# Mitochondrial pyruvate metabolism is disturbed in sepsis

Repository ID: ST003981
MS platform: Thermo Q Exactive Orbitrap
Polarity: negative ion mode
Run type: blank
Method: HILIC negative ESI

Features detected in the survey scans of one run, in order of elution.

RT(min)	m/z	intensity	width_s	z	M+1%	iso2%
27.08	86.061	3.1e5	7	-	-	-
27.09	305.207	5.6e5	14	-	-	-
27.09	717.516	4.8e5	11	-	-	-
27.09	344.261	4.1e5	19	-	-	-
27.10	212.202	5.8e5	15	-	-	-
27.10	345.193	4.4e5	17	-	-	-
27.11	349.248	5.8e6	20	1	22	-
27.11	400.325	4.4e6	19	-	-	-
27.11	396.294	5.8e5	36	-	-	-
27.11	395.327	4.5e5	12	-	-	-
27.11	411.249	4.0e5	9	-	-	-
27.11	102.028	3.3e5	23	-	-	-
27.12	327.191	9.2e5	16	-	-	-
27.12	339.263	8.9e5	22	-	-	-
27.12	405.275	5.3e5	18	-	-	-
27.12	662.474	4.0e5	7	-	-	-
27.13	161.046	1.2e7	2	-	-	-
27.13	371.290	3.3e5	6	-	-	-
27.13	397.233	3.1e5	13	-	-	-
27.14	293.222	8.4e5	21	-	-	-
27.14	415.316	6.6e5	29	-	-	-
27.14	409.342	5.3e5	15	-	-	-
27.14	194.082	4.9e5	36	-	-	-
27.14	281.186	4.1e5	16	-	-	-
27.15	295.201	3.4e6	23	-	-	-
27.15	355.230	3.1e6	17	1	10	-
27.15	399.285	1.9e6	17	1	25	-
27.15	366.300	5.8e5	15	-	-	-
27.15	401.328	5.2e5	18	-	-	-
27.15	296.222	4.4e5	21	-	-	-
27.15	332.180	3.6e5	12	-	-	-
27.15	387.212	3.1e5	7	-	-	-
27.16	408.308	3.0e6	13	-	-	-
27.16	252.196	1.4e6	18	-	-	-
27.16	480.344	1.4e6	22	1	29	-
27.16	181.123	5.2e5	125	-	-	-
27.16	338.196	3.3e5	5	-	-	-
27.16	241.192	3.2e5	6	-	-	-
27.16	393.274	3.1e5	4	-	-	-
27.17	334.237	4.8e6	13	1	23	-
27.17	653.620	8.2e5	11	-	-	-
27.17	490.312	4.0e5	9	-	-	-
27.18	330.183	1.1e6	15	-	-	-
27.18	436.309	7.7e5	13	-	-	-
27.18	282.198	3.5e5	5	-	-	-
27.18	372.310	3.1e5	6	-	-	-
27.19	666.615	1.0e6	12	1	50	-
27.19	386.253	7.4e5	40	-	-	-
27.19	409.312	6.5e5	13	-	-	-
27.19	607.506	4.2e5	20	-	-	-
27.19	485.432	4.0e5	9	-	-	-
27.19	385.225	3.5e5	11	-	-	-
27.20	316.211	8.7e5	24	-	-	-
27.20	168.103	8.5e5	64	-	-	-
27.20	377.274	6.5e5	20	-	-	-
27.20	326.315	6.1e5	11	-	-	-
27.20	386.326	4.4e5	10	-	-	-
27.20	128.072	3.6e5	293	-	-	-
27.21	251.152	4.1e6	14	1	15	-
27.21	237.136	2.9e6	16	1	14	-
27.21	414.369	1.5e6	16	1	25	-
27.21	227.212	9.0e5	12	-	-	-
27.21	169.123	8.8e5	33	-	-	-
27.21	621.521	6.6e5	12	-	-	-
27.21	205.071	4.3e5	14	-	-	-
27.21	407.254	3.8e5	30	-	-	-
27.21	341.170	3.4e5	12	-	-	-
27.22	329.243	3.2e6	13	1	17	-
27.22	422.293	9.3e5	15	-	-	-
27.22	315.227	8.3e5	17	-	-	-
27.22	433.270	3.9e5	61	-	-	-
27.22	597.522	3.8e5	15	-	-	-
27.22	654.624	3.6e5	9	-	-	-
27.22	258.170	3.2e5	16	-	-	-
27.23	354.347	4.4e5	16	-	-	-
27.23	435.286	2.3e6	15	1	24	-
27.23	323.185	4.3e5	14	-	-	-
27.24	570.486	8.9e5	13	1	33	-
27.24	378.227	4.3e5	17	-	-	-
27.24	364.259	3.6e5	14	-	-	-
27.24	300.236	3.5e5	13	-	-	-
27.24	243.171	3.3e5	5	-	-	-
27.24	223.145	3.1e5	19	-	-	-
27.25	290.175	5.0e5	17	-	-	-
27.25	267.207	4.5e5	17	-	-	-
27.25	447.134	4.1e5	11	-	-	-
27.25	265.191	3.1e5	11	-	-	-
27.26	557.490	9.9e5	7	1	37	-
27.26	525.391	8.5e5	9	-	-	-
27.26	394.181	5.9e5	12	-	-	-
27.26	313.181	5.5e5	13	-	-	-
27.26	658.581	3.7e5	13	-	-	-
27.27	461.359	4.6e5	7	-	-	-
27.27	278.211	4.5e5	21	-	-	-
27.27	389.300	3.1e5	7	-	-	-
27.28	126.129	2.5e6	13	-	-	-
27.28	394.270	1.2e6	22	1	24	-
27.29	312.178	3.9e6	13	-	-	-
27.29	252.160	1.7e6	29	1	17	-
27.29	609.521	9.2e5	11	1	36	-
27.29	234.149	7.5e5	19	-	-	-
27.29	540.438	3.2e5	6	-	-	-
27.29	226.108	3.1e5	7	-	-	-
27.30	397.306	2.0e6	28	-	-	-
27.30	325.158	4.8e5	11	-	-	-
27.31	231.179	3.0e6	13	-	-	-
27.31	318.182	1.6e6	31	-	-	-
27.31	271.210	1.2e6	23	-	-	-
27.31	306.183	6.2e5	24	-	-	-
27.31	313.201	4.7e5	16	-	-	-
27.31	283.202	4.6e5	20	-	-	-
27.31	340.247	3.5e5	15	-	-	-
27.31	367.222	3.5e5	5	-	-	-
27.32	299.233	1.9e6	22	-	-	-
27.32	501.390	6.8e5	11	-	-	-
27.32	310.212	4.4e5	11	-	-	-
27.32	370.241	3.9e5	13	-	-	-
27.32	225.168	3.5e5	9	-	-	-
27.32	253.092	3.2e5	7	-	-	-
27.33	330.227	4.4e6	24	1	18	-
27.33	337.284	1.8e6	22	-	-	-
27.33	513.391	1.3e6	12	-	-	-
27.33	194.155	6.2e5	26	-	-	-
27.33	416.264	3.4e5	11	-	-	-
27.33	499.375	3.2e5	7	-	-	-
27.34	270.207	7.2e6	24	-	-	-
27.34	387.248	7.6e5	21	-	-	-
27.34	398.309	4.6e5	22	-	-	-
27.34	395.327	3.5e5	10	-	-	-
27.35	251.176	8.9e5	16	-	-	-
27.35	224.202	7.7e5	13	-	-	-
27.35	340.178	4.6e5	12	-	-	-
27.35	183.027	3.3e5	11	-	-	-
27.35	86.061	3.2e5	6	-	-	-
27.35	562.451	3.2e5	10	-	-	-
27.36	326.163	5.5e5	13	-	-	-
27.36	373.261	5.1e5	19	-	-	-
27.36	437.265	3.7e5	61	-	-	-
27.37	265.199	3.3e5	14	-	-	-
27.38	514.394	3.7e5	11	-	-	-
27.39	264.160	3.4e5	41	-	-	-
27.40	100.934	1.2e7	8	-	-	-
27.40	116.929	7.1e6	8	-	-	-
27.40	511.375	7.0e5	16	-	-	-
27.40	294.217	6.1e5	27	-	-	-
27.40	338.288	3.8e5	18	-	-	-
27.42	494.396	3.7e5	10	-	-	-
27.42	401.337	3.5e5	19	-	-	-
27.43	328.248	1.1e6	28	-	-	-
27.43	509.360	7.2e5	32	-	-	-
27.43	233.154	4.4e5	13	-	-	-
27.43	266.139	3.2e5	11	-	-	-
27.43	270.134	3.2e5	51	-	-	-
27.44	419.290	1.1e6	38	-	-	-
27.44	237.116	7.0e5	13	-	-	-
27.44	320.180	5.0e5	29	-	-	-
27.44	507.344	4.0e5	17	-	-	-
27.44	332.162	3.4e5	10	-	-	-
27.45	362.279	1.0e6	16	-	-	-
27.45	283.190	5.3e5	14	-	-	-
27.45	377.243	3.5e5	25	-	-	-
27.45	229.144	3.3e5	16	-	-	-
27.45	277.180	2.3e6	13	1	18	-
27.45	248.165	4.4e5	54	-	-	-
27.45	271.191	4.2e5	13	-	-	-
27.46	325.248	6.9e5	44	-	-	-
27.46	401.264	3.6e5	18	-	-	-
27.47	329.207	1.2e6	17	-	-	-
27.47	313.248	1.2e6	16	-	-	-
27.48	410.254	6.0e5	76	-	-	-
27.48	444.307	3.1e5	13	-	-	-
27.49	156.103	1.1e7	68	-	-	-
27.49	99.009	9.8e5	339	-	-	-
27.49	316.167	9.0e5	18	-	-	-
27.49	167.071	6.5e5	20	-	-	-
27.49	171.122	3.2e5	14	-	-	-
27.49	227.128	3.1e5	9	-	-	-
27.50	332.269	9.3e5	17	-	-	-
27.50	394.332	3.2e5	7	-	-	-
27.51	331.237	6.2e5	18	-	-	-
27.51	451.280	5.7e5	59	-	-	-
27.51	214.108	4.1e5	219	-	-	-
27.51	417.274	3.7e5	36	-	-	-
27.51	172.142	3.4e5	17	-	-	-
27.51	426.296	3.3e5	9	-	-	-
27.51	431.321	3.1e5	11	-	-	-
27.52	373.269	5.3e5	40	-	-	-
27.52	243.171	3.3e5	6	-	-	-
27.52	200.093	3.2e5	38	-	-	-
27.53	361.248	3.7e5	14	-	-	-
27.53	292.154	3.3e5	14	-	-	-
27.54	254.212	1.6e6	18	-	-	-
27.54	429.324	1.0e6	42	-	-	-
27.54	495.307	3.3e5	9	-	-	-
27.55	296.185	3.4e6	30	1	19	-
27.55	454.372	2.1e6	26	-	-	-
27.55	362.243	4.8e5	16	-	-	-
27.56	393.347	7.3e6	47	1	26	3
27.56	197.118	6.3e5	32	-	-	-
27.57	439.317	3.4e5	20	-	-	-
